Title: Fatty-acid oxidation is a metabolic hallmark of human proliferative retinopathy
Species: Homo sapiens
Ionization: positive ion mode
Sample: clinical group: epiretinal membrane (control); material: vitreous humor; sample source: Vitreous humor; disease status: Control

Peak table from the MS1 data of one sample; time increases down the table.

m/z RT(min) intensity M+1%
89.507 4.61 2.6e5 -
203.931 4.61 2.3e5 -
115.039 4.61 1.4e5 -
144.982 4.62 2.0e6 -
262.180 4.62 9.2e5 18
304.300 4.62 7.9e5 20
230.248 4.62 5.1e5 -
368.425 4.62 4.3e5 25
270.315 4.62 2.6e5 -
214.253 4.62 2.3e5 -
214.084 4.62 2.1e5 -
242.284 4.62 2.0e5 -
312.362 4.62 1.7e5 -
264.983 4.62 1.5e5 -
157.170 4.62 1.4e5 -
234.222 4.62 1.2e5 -
265.110 4.62 1.2e5 -
145.049 4.63 1.9e6 -
131.162 4.63 1.6e6 4
186.222 4.63 8.4e5 14
109.028 4.63 8.2e5 -
81.033 4.63 3.2e5 -
271.146 4.63 2.6e5 -
91.054 4.63 2.4e5 -
76.039 4.63 2.4e5 -
142.097 4.63 2.3e5 -
282.993 4.63 2.3e5 -
139.039 4.63 2.1e5 -
258.279 4.63 2.1e5 -
288.290 4.63 1.6e5 -
420.117 4.63 1.4e5 -
284.331 4.63 1.3e5 -
122.096 4.63 1.3e5 -
258.153 4.63 1.2e5 -
163.060 4.64 1.1e6 7
204.087 4.64 6.0e5 -
402.106 4.64 4.8e5 12
251.047 4.64 2.7e5 -
120.995 4.64 2.6e5 -
354.052 4.64 2.5e5 -
336.041 4.64 2.2e5 -
287.141 4.64 1.3e5 -
141.055 4.64 1.1e5 -
180.087 4.65 1.9e6 -
276.074 4.65 1.5e6 -
162.076 4.65 1.4e6 6
147.076 4.65 6.2e5 -
128.018 4.65 6.1e5 -
258.064 4.65 6.0e5 -
226.038 4.65 5.5e5 -
84.044 4.65 3.9e5 -
214.038 4.65 3.9e5 -
208.027 4.65 3.2e5 -
127.025 4.65 2.6e5 -
163.006 4.65 2.4e5 -
302.071 4.65 2.2e5 -
229.881 4.65 2.2e5 -
212.059 4.65 2.2e5 -
246.908 4.65 2.1e5 -
108.011 4.65 2.0e5 -
227.884 4.65 1.9e5 -
386.146 4.65 1.9e5 -
318.118 4.65 1.9e5 -
244.911 4.65 1.8e5 -
187.006 4.65 1.7e5 -
190.014 4.65 1.4e5 -
231.878 4.65 1.3e5 -
248.905 4.65 1.1e5 -
223.988 4.66 1.0e6 7
169.049 4.66 5.9e5 -
245.150 4.66 2.6e5 -
311.968 4.66 2.2e5 -
123.044 4.66 1.8e5 -
151.039 4.66 1.5e5 -
282.279 4.66 1.1e5 -
220.025 4.66 1.1e5 -
224.988 4.66 1.1e5 -
246.097 4.66 1.1e5 -
257.150 4.66 9.9e5 -
129.066 4.66 8.3e5 -
247.108 4.66 8.0e5 16
187.060 4.66 5.3e5 -
182.067 4.66 3.9e5 -
136.076 4.66 2.8e5 -
111.044 4.66 2.2e5 -
354.944 4.66 1.8e5 -
356.941 4.66 1.7e5 -
702.536 4.66 1.2e5 -
248.092 4.67 1.4e6 13
310.176 4.67 5.5e5 -
266.115 4.67 1.7e5 -
219.113 4.67 1.3e5 -
233.063 4.68 4.1e5 -
368.082 4.69 3.9e5 -
116.071 4.69 2.5e5 -
304.129 4.69 2.1e5 22
182.985 4.70 8.1e5 -
141.959 4.70 5.6e5 -
287.100 4.70 4.2e5 15
306.991 4.70 1.6e5 -
